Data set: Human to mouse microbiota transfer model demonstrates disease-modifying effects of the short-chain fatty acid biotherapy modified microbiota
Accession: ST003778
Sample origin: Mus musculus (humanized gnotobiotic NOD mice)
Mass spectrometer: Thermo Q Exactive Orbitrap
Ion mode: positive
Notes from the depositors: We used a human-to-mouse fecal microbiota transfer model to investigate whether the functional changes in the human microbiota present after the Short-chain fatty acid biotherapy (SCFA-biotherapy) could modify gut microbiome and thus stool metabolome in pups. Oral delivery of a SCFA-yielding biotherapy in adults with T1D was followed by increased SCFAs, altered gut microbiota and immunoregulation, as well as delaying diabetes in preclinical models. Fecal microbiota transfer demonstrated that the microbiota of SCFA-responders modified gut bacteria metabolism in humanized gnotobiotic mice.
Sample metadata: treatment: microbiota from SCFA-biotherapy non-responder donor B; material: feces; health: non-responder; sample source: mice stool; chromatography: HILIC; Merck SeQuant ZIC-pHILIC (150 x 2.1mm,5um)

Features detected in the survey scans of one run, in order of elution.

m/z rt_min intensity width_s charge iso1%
440.1769 12.70 1.4e6 25 - -
513.2675 12.70 1.4e6 30 - -
299.1601 12.70 1.1e6 21 - -
116.0776 12.71 5.2e6 15 - -
268.0928 12.71 4.4e6 42 - -
299.1365 12.71 3.4e6 16 - -
311.1550 12.71 2.1e6 17 - -
116.0594 12.73 2.9e6 13 - -
245.1136 12.73 2.7e6 32 - -
306.0816 12.73 1.3e6 17 - -
247.0580 12.73 1.2e6 16 - -
383.1541 12.74 2.5e6 22 - -
427.1831 12.74 1.7e6 20 - -
116.0398 12.74 1.4e6 12 - -
156.0771 12.76 6.3e6 16 1 13
375.1397 12.76 4.0e6 25 - -
331.1502 12.76 1.5e6 15 - -
340.1873 12.76 1.5e6 16 - -
421.1619 12.76 1.2e6 15 - -
327.1916 12.76 1.2e6 15 - -
257.1374 12.77 2.8e6 27 - -
173.0926 12.77 2.3e6 25 - -
294.1815 12.77 1.5e6 19 - -
190.1443 12.79 6.0e6 13 - -
292.1395 12.79 4.3e6 34 - -
189.0875 12.79 3.8e6 14 - -
391.1864 12.79 2.5e6 18 - -
214.1191 12.79 2.3e6 14 - -
397.1221 12.79 1.6e6 24 - -
382.1686 12.79 1.3e6 21 - -
175.0606 12.79 1.3e6 23 - -
172.0721 12.79 1.2e6 16 - -
292.1033 12.80 6.2e6 22 - -
242.1138 12.80 4.1e6 19 - -
365.1730 12.80 3.4e6 18 - -
240.1079 12.80 3.3e6 31 - -
233.1136 12.80 2.7e6 44 - -
143.0818 12.80 2.1e6 20 - -
301.1032 12.80 2.0e6 15 - -
337.1620 12.80 1.8e6 24 - -
228.0983 12.80 1.6e6 33 - -
198.0879 12.82 6.3e6 21 - -
223.0818 12.82 1.8e6 32 - -
366.1770 12.82 1.8e6 12 - -
374.1441 12.82 1.7e6 12 - -
263.1243 12.82 1.2e6 11 - -
398.1566 12.83 2.9e6 15 - -
375.1757 12.83 2.7e6 22 - -
186.1130 12.83 1.9e6 18 - -
298.1154 12.85 5.8e6 20 - -
701.4938 12.85 2.4e6 89 - -
267.0978 12.85 2.3e6 15 - -
379.1719 12.85 1.9e6 49 - -
320.0995 12.85 1.6e6 19 - -
168.9465 12.85 1.5e6 53 - -
401.1672 12.85 1.2e6 9 - -
472.2813 12.86 4.3e6 39 - -
226.0823 12.86 2.3e6 15 - -
215.1031 12.86 1.7e6 34 - -
295.1655 12.86 1.2e6 15 - -
285.1568 12.86 1.1e6 8 - -
160.1894 12.88 3.2e6 12 - -
215.0533 12.88 2.8e6 21 - -
452.1770 12.88 2.0e6 21 - -
268.0801 12.88 1.2e6 13 - -
410.1665 12.89 4.0e6 24 - -
269.1130 12.89 3.9e6 24 - -
210.1129 12.89 2.8e6 25 - -
261.1085 12.89 1.8e6 26 - -
471.1921 12.89 1.6e6 25 - -
329.1173 12.89 1.4e6 18 - -
278.0920 12.89 1.3e6 31 - -
277.1037 12.89 1.2e6 7 - -
255.1459 12.89 1.2e6 16 - -
248.1245 12.89 1.1e6 28 - -
184.0720 12.91 2.3e6 10 - -
432.1484 12.91 2.1e6 22 - -
396.1863 12.91 2.0e6 9 - -
210.0979 12.91 1.6e6 24 - -
426.2106 12.91 1.1e6 9 - -
174.0875 12.92 5.2e6 14 - -
256.1181 12.92 3.6e6 16 - -
493.1733 12.92 2.4e6 15 - -
347.1812 12.92 1.9e6 22 - -
288.1444 12.92 1.7e6 21 - -
286.0907 12.94 5.1e6 24 - -
129.1024 12.94 3.5e6 21 - -
246.0974 12.95 3.9e6 40 - -
352.1608 12.95 3.4e6 20 - -
356.1568 12.95 2.9e6 12 - -
350.0961 12.95 2.5e6 16 - -
203.1032 12.95 2.4e6 23 - -
261.2006 12.95 1.7e6 15 - -
332.1934 12.95 1.7e6 21 - -
265.1116 12.95 1.5e6 10 - -
569.1697 12.95 1.2e6 15 - -
237.0974 12.97 2.4e6 16 - -
476.2367 12.97 1.8e6 25 - -
147.1153 12.97 1.8e6 12 - -
350.1453 12.97 1.8e6 9 - -
238.1287 12.97 1.3e6 23 - -
470.1877 12.98 6.1e6 48 - -
123.0444 12.98 4.1e6 16 - -
345.0464 12.98 3.3e6 14 - -
221.1220 12.98 2.4e6 27 - -
329.0848 12.98 2.1e6 17 - -
207.0767 12.98 1.7e6 10 - -
397.1606 12.98 1.7e6 44 - -
393.1877 12.98 1.4e6 30 - -
314.1835 12.98 1.3e6 15 - -
366.1401 12.98 1.3e6 19 - -
356.1339 12.98 1.2e6 19 - -
137.0793 12.98 1.2e6 11 - -
200.1287 12.98 1.1e6 15 - -
254.1148 12.98 1.1e6 9 - -
475.3263 13.00 3.5e6 121 1 35
202.1080 13.00 3.2e6 26 - -
226.0454 13.00 1.9e6 15 - -
387.1778 13.00 1.8e6 12 - -
88.0758 13.00 1.7e6 15 - -
101.0598 13.00 1.6e6 13 - -
147.0768 13.00 1.6e6 19 - -
270.1195 13.00 1.5e6 23 - -
234.1085 13.00 1.1e6 33 - -
227.0644 13.01 4.2e6 30 - -
275.1362 13.01 3.0e6 18 - -
206.0860 13.01 1.8e6 31 - -
353.1708 13.01 1.7e6 42 - -
237.1242 13.01 1.2e6 15 - -
188.1035 13.03 2.2e6 24 - -
359.1588 13.03 1.2e6 8 - -
329.1708 13.04 2.3e6 18 - -
146.1084 13.04 2.0e6 6 - -
330.1509 13.04 1.4e6 9 - -
319.1623 13.04 1.2e6 13 - -
231.1455 13.06 5.0e6 16 - -
160.1606 13.06 5.0e6 4 - -
161.0923 13.06 3.6e6 17 - -
234.0779 13.06 3.1e6 45 - -
146.0967 13.06 2.3e6 12 - -
147.0443 13.06 2.2e6 15 - -
285.1280 13.06 2.0e6 18 - -
275.0744 13.06 1.7e6 40 - -
204.0638 13.06 1.4e6 15 - -
322.1499 13.06 1.3e6 32 - -
257.1137 13.06 1.2e6 12 - -
231.0979 13.07 2.2e6 26 - -
119.0493 13.07 2.1e6 15 - -
418.1965 13.07 1.8e6 44 - -
283.1231 13.07 1.6e6 19 - -
254.1238 13.07 1.5e6 15 - -
194.1182 13.07 1.4e6 25 - -
289.1521 13.07 1.4e6 16 - -
148.1223 13.07 1.3e6 13 - -
183.0768 13.07 1.2e6 15 - -
341.1694 13.07 1.2e6 13 - -
298.1019 13.09 3.8e6 20 - -
403.1836 13.09 3.4e6 69 - -
349.1111 13.09 3.0e6 40 - -
348.1447 13.09 2.3e6 24 - -
192.1090 13.10 2.8e6 16 - -
345.1790 13.10 1.5e6 14 - -
247.1294 13.12 6.2e6 49 - -
347.1248 13.12 3.3e6 35 - -
302.1227 13.12 2.0e6 37 - -
400.1723 13.12 2.0e6 22 - -
144.1023 13.12 1.3e6 15 - -
220.0822 13.13 4.6e6 18 - -
287.1241 13.13 4.1e6 45 - -
283.1659 13.13 2.2e6 13 - -
415.1705 13.13 2.1e6 27 - -
305.0849 13.13 1.7e6 79 - -
335.1355 13.13 1.2e6 13 - -
202.0957 13.15 2.5e6 17 - -
225.0373 13.15 1.6e6 16 - -
176.1119 13.15 1.4e6 15 - -
343.1631 13.15 1.2e6 20 - -
294.1820 13.15 1.2e6 19 - -
216.0874 13.17 4.0e6 48 - -
430.1576 13.17 1.8e6 22 - -
274.1885 13.18 2.1e6 17 - -
232.0822 13.18 1.9e6 102 - -
182.0945 13.18 1.6e6 15 - -
197.0905 13.20 2.6e6 20 - -
188.0359 13.20 2.1e6 19 - -
302.0872 13.20 1.7e6 34 - -
208.1815 13.20 1.3e6 55 - -
298.1289 13.20 1.2e6 16 - -
340.1876 13.20 1.1e6 21 - -
357.1796 13.21 4.3e6 20 - -
390.1070 13.21 2.6e6 20 - -
127.0688 13.21 1.4e6 16 - -
280.2126 13.21 1.3e6 25 - -
408.1173 13.23 2.7e6 21 - -
246.0609 13.23 1.7e6 15 - -
239.1509 13.23 1.6e6 15 - -
172.0675 13.23 1.6e6 12 - -
330.1325 13.23 1.4e6 17 - -
387.1877 13.23 1.4e6 24 - -
286.1768 13.23 1.3e6 23 - -
